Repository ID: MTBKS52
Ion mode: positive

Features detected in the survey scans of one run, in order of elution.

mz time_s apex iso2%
112.517 848 3.4e1 -
562.535 848 9.1e0 -
618.602 848 7.7e0 -
182.965 849 3.1e1 -
113.967 849 1.4e1 -
413.291 849 8.1e0 -
702.538 849 1.8e1 -
117.960 850 1.4e1 -
335.274 850 6.5e0 -
149.022 850 6.1e0 -
137.968 850 1.1e1 -
438.391 850 1.0e1 -
128.953 850 9.1e0 -
112.516 851 4.3e1 -
101.071 851 2.0e1 -
138.987 851 6.1e0 -
417.242 852 1.1e1 -
141.985 852 3.6e1 -
241.886 852 1.9e1 -
100.009 853 2.0e1 -
422.374 853 1.8e1 -
443.335 853 1.2e1 -
137.961 853 7.5e0 -
338.351 854 6.1e0 -
733.442 854 3.5e1 -
110.019 855 2.1e1 -
101.010 855 1.6e1 -
223.990 856 2.3e1 -
384.194 856 2.1e1 -
453.780 856 9.1e0 -
364.339 856 8.1e0 -
101.067 857 1.8e1 -
622.605 857 8.4e0 -
604.569 857 8.1e0 -
433.235 858 1.1e1 -
338.342 858 6.4e0 -
245.885 858 2.3e1 -
634.404 858 1.7e1 -
113.962 858 1.2e1 -
476.402 858 7.1e0 -
438.390 859 1.1e1 -
137.958 859 8.1e0 -
113.018 860 2.6e1 -
617.420 860 2.0e1 -
608.607 860 1.4e1 -
550.516 860 7.5e0 -
642.522 860 6.1e0 -
633.408 860 3.9e1 -
182.968 860 3.2e1 -
599.403 861 3.6e1 -
158.963 861 1.5e1 -
101.007 861 1.4e1 -
165.991 861 2.0e1 -
452.389 862 1.6e1 -
818.600 862 7.1e0 -
399.303 862 1.3e1 -
377.327 862 6.5e0 -
223.988 863 2.2e1 -
156.994 863 1.0e1 -
137.963 863 1.0e1 -
185.988 863 1.0e1 -
622.628 863 8.8e0 -
480.450 864 1.1e1 -
590.561 864 9.0e0 -
141.985 864 4.3e1 -
182.964 864 2.9e1 -
114.014 864 1.1e1 -
147.947 864 6.1e0 -
109.517 865 6.1e0 -
112.518 865 3.8e1 -
482.410 865 1.8e1 -
355.283 865 1.1e1 -
496.457 865 9.1e0 -
187.983 865 8.0e0 -
438.401 866 1.8e1 -
113.967 866 1.1e1 -
751.507 866 6.1e0 -
241.887 866 1.8e1 -
606.590 866 1.0e1 -
490.431 866 6.1e0 -
422.378 867 2.7e1 -
101.071 867 2.2e1 -
648.607 867 7.0e0 -
377.329 867 1.2e1 -
568.571 867 9.1e0 -
512.508 867 8.1e0 -
528.422 868 1.4e1 -
478.447 868 1.1e1 -
145.957 868 3.0e1 -
165.987 868 1.9e1 -
674.647 868 8.1e0 -
556.454 868 8.1e0 -
201.976 868 6.1e0 -
110.018 869 2.2e1 -
117.961 869 1.4e1 -
639.157 869 1.3e1 -
258.908 869 1.2e1 -
101.010 869 9.1e0 -
660.640 869 7.1e0 -
578.561 869 1.1e1 -
536.516 869 1.0e1 -
484.480 869 8.7e0 -
167.990 869 7.1e0 -
609.605 869 7.1e0 -
580.572 870 1.4e1 -
628.556 870 7.1e0 -
182.960 870 2.8e1 -
630.593 870 1.2e1 -
490.422 870 7.1e0 -
141.980 871 4.8e1 -
145.952 871 2.3e1 -
613.191 871 1.1e1 -
101.006 871 1.0e1 -
622.614 871 1.0e1 -
182.191 872 1.2e1 -
522.498 872 1.0e1 -
532.478 872 9.1e0 -
642.566 872 9.1e0 -
182.967 872 3.0e1 -
110.018 872 1.5e1 -
482.450 872 1.4e1 -
380.334 872 1.2e1 -
506.252 873 1.8e1 -
576.557 873 1.2e1 -
548.486 873 1.1e1 -
624.630 873 1.0e1 -
117.957 873 7.8e0 -
604.595 873 1.1e1 -
453.779 873 9.2e0 -
149.020 873 7.8e0 -
550.535 874 1.1e1 -
634.598 874 9.1e0 -
674.651 875 8.1e0 -
564.533 875 1.6e1 -
638.636 875 1.2e1 -
591.563 875 1.0e1 -
380.325 875 9.7e0 -
102.123 875 6.1e0 -
113.963 876 1.3e1 -
521.225 876 9.4e0 -
495.465 876 7.1e0 -
606.592 876 1.7e1 -
506.472 876 1.4e1 -
156.993 876 1.4e1 -
506.464 877 1.8e1 -
608.612 877 1.7e1 -
594.583 877 1.2e1 -
378.357 877 1.1e1 -
543.165 877 1.1e1 -
182.186 877 1.0e1 -
185.986 877 9.1e0 -
839.517 877 7.9e0 -
464.414 877 1.0e1 -
101.503 877 7.1e0 -
246.876 877 6.1e0 -
186.978 878 3.3e1 -
496.468 878 1.5e1 -
540.553 878 1.4e1 -
101.008 878 1.4e1 -
576.542 878 1.3e1 -
602.565 878 9.1e0 -
112.515 878 2.8e1 -
449.251 878 2.4e1 -
480.448 878 1.1e1 -
590.547 878 1.1e1 -
487.355 878 6.1e0 -
927.210 879 9.1e0 -
271.093 879 3.8e1 -
540.194 879 3.6e1 -
542.182 879 1.6e1 -
117.960 879 1.3e1 -
186.982 880 3.2e1 -
620.609 880 2.3e1 -
433.239 880 1.3e1 -
380.336 880 1.1e1 -
1023.426 881 8.1e0 -
541.183 881 5.3e1 -
142.992 881 2.0e1 -
604.572 882 2.1e1 -
507.469 882 8.1e0 -
688.100 882 6.1e0 -
639.116 882 2.7e1 -
592.563 882 1.5e1 -
186.975 883 3.4e1 -
145.953 883 2.7e1 -
636.626 883 1.5e1 -
987.488 883 9.7e0 -
540.423 883 7.1e0 -
541.192 883 5.5e1 -
241.884 883 1.8e1 -
492.446 883 1.7e1 -
521.235 883 1.1e1 -
112.084 883 8.3e0 -
290.611 884 2.3e1 -
508.487 884 1.5e1 -
650.650 884 1.4e1 -
643.133 884 8.1e0 -
245.885 884 3.1e1 -
641.111 884 1.7e1 -
640.116 884 1.4e1 -
269.093 884 9.7e0 -
112.515 885 3.0e1 -
537.188 885 2.0e1 -
286.901 885 1.5e1 -
634.619 885 1.4e1 -
618.587 885 1.4e1 -
271.096 885 4.0e1 -
595.594 885 1.3e1 -
223.992 886 2.1e1 -
608.586 886 1.7e1 -
674.626 886 8.1e0 -
145.959 886 2.8e1 -
284.912 886 2.5e1 -
594.580 886 1.7e1 -
687.112 886 1.1e1 -
114.015 886 1.1e1 -
597.593 886 7.1e0 -
291.881 886 6.9e0 -
606.595 887 2.0e1 -
509.493 887 9.1e0 -
580.575 887 2.7e1 -
564.540 887 1.8e1 -
113.966 887 9.4e0 -
631.593 888 9.1e0 -
379.321 888 6.1e0 -
578.548 888 1.8e1 -
548.525 888 1.4e1 -
621.601 888 1.3e1 -
530.465 889 1.6e1 -
538.540 889 1.6e1 -
453.788 889 1.4e1 -
676.664 889 1.1e1 -
470.456 889 1.0e1 -
678.691 889 9.1e0 -
467.271 889 1.9e1 -
582.588 889 1.3e1 -
525.528 889 1.1e1 -
224.994 889 8.1e0 -
546.498 890 1.5e1 -
313.908 890 8.1e0 -
608.597 890 1.9e1 -
492.446 890 1.4e1 -
839.514 890 1.3e1 -
623.603 890 9.1e0 -
468.454 891 1.9e1 -
632.591 891 1.4e1 -
638.629 891 1.1e1 -
145.955 891 3.0e1 -
562.520 891 1.8e1 -
644.616 891 1.5e1 -
534.493 892 2.3e1 -
244.883 892 1.9e1 -
589.515 892 8.1e0 -
113.517 892 7.1e0 -
110.019 892 1.7e1 -
662.664 892 1.6e1 -
185.983 892 1.2e1 -
114.016 892 1.1e1 -
223.985 893 2.8e1 -
480.437 893 1.8e1 -
483.265 893 1.8e1 -
158.964 893 1.6e1 -
117.964 893 1.3e1 -
518.458 893 2.3e1 -
536.512 893 2.1e1 -
186.984 894 3.9e1 -
603.550 894 1.2e1 -
532.489 895 1.7e1 -
520.472 895 2.1e1 -
648.633 895 2.1e1 -
283.285 895 1.9e1 -
282.280 896 5.5e1 -
576.542 896 2.1e1 -
519.473 896 8.1e0 -
539.184 896 3.7e1 -
552.545 896 2.1e1 -
662.651 896 1.8e1 -
567.566 896 1.6e1 -
182.194 896 1.4e1 -
449.263 896 1.4e1 -
589.553 896 1.3e1 -
158.970 896 1.3e1 -
185.989 896 1.3e1 -
674.653 896 1.3e1 -
556.578 896 1.1e1 -
285.911 896 9.1e0 -
608.611 897 2.7e1 -
114.013 897 1.7e1 -
125.968 897 1.5e1 -
513.439 897 7.1e0 -
284.911 897 4.7e1 -
302.974 897 2.5e1 -
676.664 897 1.6e1 -
507.254 898 4.8e1 -
594.597 898 2.4e1 -
606.574 898 2.2e1 -
562.542 898 1.6e1 -
313.906 898 1.5e1 -
556.462 898 1.4e1 -
138.981 898 1.4e1 -
508.248 898 1.2e1 -
553.530 898 1.1e1 -
270.095 898 2.1e1 -
244.887 898 1.7e1 -
535.496 898 1.4e1 -
490.431 898 1.1e1 -
598.490 898 1.0e1 -
472.480 898 9.1e0 -
165.991 899 3.4e1 -
114.017 899 2.2e1 -
494.465 899 1.9e1 -
538.520 899 2.7e1 -
241.887 899 2.1e1 -
636.616 899 2.0e1 -
447.244 900 3.7e1 -
482.472 900 1.6e1 -
592.567 900 2.8e1 -
518.472 900 1.7e1 -
639.156 900 1.1e1 -
144.984 901 4.3e1 -
526.548 901 1.5e1 -
579.556 901 1.5e1 -
541.540 901 1.3e1 -
502.433 901 1.2e1 -
630.586 901 1.8e1 -
585.499 901 1.2e1 -
207.019 901 1.0e1 -
546.497 902 2.4e1 -
338.341 902 2.0e1 -
624.613 902 1.9e1 -
182.188 902 1.7e1 -
156.994 902 1.7e1 -
100.958 902 1.7e1 -
606.587 902 3.7e1 -
314.275 902 3.1e1 -
564.533 902 2.6e1 -
113.964 902 1.5e1 -
109.521 902 8.3e0 -
523.238 902 8.2e0 -
540.550 903 2.0e1 -
560.521 903 2.0e1 -
621.604 903 1.6e1 -
583.576 903 1.1e1 -
258.893 903 1.1e1 -
643.128 903 9.1e0 -
508.483 903 2.4e1 -
624.630 903 2.2e1 -
580.561 904 3.1e1 -
604.573 904 2.8e1 -
636.623 904 2.7e1 -
101.071 904 4.7e1 -
564.542 904 2.9e1 -
548.507 904 2.8e1 -
594.594 904 2.1e1 -
618.592 904 2.0e1 -
137.958 904 1.3e1 -
482.463 905 2.4e1 -
609.587 905 1.8e1 -
578.558 905 2.7e1 -
539.206 905 2.2e1 -
648.635 905 2.1e1 -
223.990 906 3.6e1 -
543.202 906 3.1e1 -
632.596 906 2.6e1 -
494.457 906 2.3e1 -
586.527 906 1.5e1 -
285.909 906 1.5e1 -
619.584 906 1.3e1 -
521.455 906 1.2e1 -
538.200 906 1.1e1 -
113.521 906 1.0e1 -
101.069 906 4.6e1 -
100.961 906 3.4e1 -
608.603 906 3.2e1 -
113.964 906 1.9e1 -
688.661 906 1.5e1 -
224.993 906 1.2e1 -
145.956 907 5.7e1 -
142.990 907 4.4e1 -
510.502 907 2.9e1 -
508.263 907 2.4e1 -
644.595 907 1.6e1 -
537.516 907 1.4e1 -
594.588 907 3.1e1 -
110.019 907 3.1e1 -
562.518 907 2.6e1 -
678.656 907 1.8e1 -
102.505 907 1.1e1 -
131.533 907 9.9e0 -
428.406 907 9.1e0 -
541.197 908 5.0e1 -
536.522 908 3.3e1 -
564.553 908 3.2e1 -
156.993 908 2.7e1 -
555.557 908 1.9e1 -
422.383 908 1.1e1 -
513.518 908 9.1e0 -
596.611 908 3.1e1 -
616.561 908 2.3e1 -
682.141 908 1.4e1 -
